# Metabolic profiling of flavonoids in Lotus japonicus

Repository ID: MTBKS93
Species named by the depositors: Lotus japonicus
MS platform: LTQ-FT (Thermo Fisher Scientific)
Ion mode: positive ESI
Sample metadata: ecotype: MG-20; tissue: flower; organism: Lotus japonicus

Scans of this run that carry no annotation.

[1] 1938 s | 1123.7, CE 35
mass	int
898.7	0.02
994.6	0.07
995.6	0.05
1037.6	0.03
1038.6	0.03
1061.7	0.02
1065.6	1.00
1066.7	0.63
1067.6	0.21
1095.6	0.04
1096.6	0.02
1105.6	0.23
1106.7	0.16
1107.7	0.04

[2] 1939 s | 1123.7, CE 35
mass	int
898.5	0.02
994.6	0.08
995.6	0.04
1037.7	0.04
1038.7	0.04
1065.6	1.00
1066.7	0.62
1067.7	0.22
1095.7	0.04
1096.7	0.02
1105.7	0.25
1106.7	0.16
1107.8	0.04

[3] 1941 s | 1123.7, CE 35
mass	int
994.6	0.07
995.6	0.04
1037.6	0.03
1038.7	0.02
1065.6	1.00
1066.7	0.65
1067.6	0.20
1095.7	0.03
1096.7	0.02
1105.7	0.22
1106.7	0.16
1107.7	0.06

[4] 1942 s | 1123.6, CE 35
mass	int
863.4	0.02
898.5	0.02
994.6	0.06
995.5	0.05
1037.7	0.04
1065.6	1.00
1066.7	0.61
1067.6	0.18
1095.7	0.03
1096.6	0.02
1105.7	0.22
1106.7	0.15
1107.8	0.05

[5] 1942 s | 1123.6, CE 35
mass	int
863.5	0.02
994.6	0.07
995.7	0.05
1037.6	0.03
1038.7	0.03
1065.6	1.00
1066.6	0.56
1067.7	0.14
1095.5	0.04
1096.6	0.03
1105.7	0.24
1106.7	0.14
1107.8	0.04

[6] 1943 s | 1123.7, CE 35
mass	int
994.6	0.07
995.6	0.04
1037.7	0.04
1038.6	0.02
1065.6	1.00
1066.7	0.60
1067.7	0.16
1095.6	0.03
1096.6	0.02
1105.7	0.22
1106.6	0.16
1107.6	0.06

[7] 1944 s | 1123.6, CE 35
mass	int
994.6	0.08
995.6	0.04
1037.6	0.04
1038.7	0.03
1065.6	1.00
1066.7	0.59
1067.7	0.22
1095.8	0.03
1105.7	0.22
1106.7	0.18
1107.8	0.03

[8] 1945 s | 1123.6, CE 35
mass	int
863.4	0.03
994.6	0.09
995.7	0.04
1037.7	0.04
1038.7	0.03
1065.7	1.00
1066.6	0.68
1067.6	0.18
1095.6	0.05
1096.8	0.02
1105.7	0.23
1106.6	0.14
1107.6	0.05

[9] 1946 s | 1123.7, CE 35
mass	int
863.5	0.03
994.5	0.08
995.6	0.04
1037.6	0.04
1038.6	0.02
1065.7	1.00
1066.7	0.62
1067.7	0.20
1095.6	0.02
1096.7	0.03
1105.7	0.24
1106.7	0.16
1107.8	0.05

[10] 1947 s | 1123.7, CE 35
mass	int
863.5	0.03
994.5	0.08
995.7	0.04
1037.7	0.03
1038.7	0.02
1065.6	1.00
1066.6	0.63
1067.6	0.19
1095.6	0.04
1096.7	0.03
1105.6	0.23
1106.7	0.14
1107.7	0.04

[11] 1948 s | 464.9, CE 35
mass	int
301.1	0.11
302.4	0.07
303.1	1.00
304.1	0.02

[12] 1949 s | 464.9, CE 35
mass	int
301.1	0.09
303.1	1.00

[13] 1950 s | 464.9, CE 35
mass	int
301.2	0.07
302.5	0.04
303.1	1.00

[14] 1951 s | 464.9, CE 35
mass	int
301.1	0.04
303.1	1.00
304.0	0.02

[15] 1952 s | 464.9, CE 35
mass	int
301.1	0.03
303.1	1.00

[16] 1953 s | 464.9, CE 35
mass	int
301.2	0.03
303.1	1.00

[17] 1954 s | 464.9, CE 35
mass	int
301.1	0.02
303.1	1.00
304.1	0.02

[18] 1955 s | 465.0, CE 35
mass	int
303.1	1.00
304.1	0.02

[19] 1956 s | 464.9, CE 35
mass	int
303.1	1.00

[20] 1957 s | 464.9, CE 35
mass	int
303.1	1.00

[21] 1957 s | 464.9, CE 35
mass	int
303.1	1.00

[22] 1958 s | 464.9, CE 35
mass	int
303.1	1.00

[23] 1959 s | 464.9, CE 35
mass	int
303.1	1.00

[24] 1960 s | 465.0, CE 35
mass	int
303.1	1.00
304.1	0.02

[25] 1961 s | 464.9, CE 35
mass	int
303.1	1.00

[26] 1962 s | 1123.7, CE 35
mass	int
810.6	0.02
863.4	0.02
898.5	0.02
994.6	0.07
995.6	0.05
1037.7	0.04
1038.6	0.03
1065.7	1.00
1066.7	0.64
1067.7	0.21
1095.8	0.03
1105.7	0.27
1106.7	0.14
1107.8	0.05

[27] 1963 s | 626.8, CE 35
mass	int
303.1	1.00
465.0	0.20

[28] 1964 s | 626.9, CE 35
mass	int
303.1	1.00
465.0	0.20

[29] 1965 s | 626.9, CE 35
mass	int
303.1	1.00
465.2	0.18

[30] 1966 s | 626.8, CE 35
mass	int
303.1	1.00
465.0	0.20
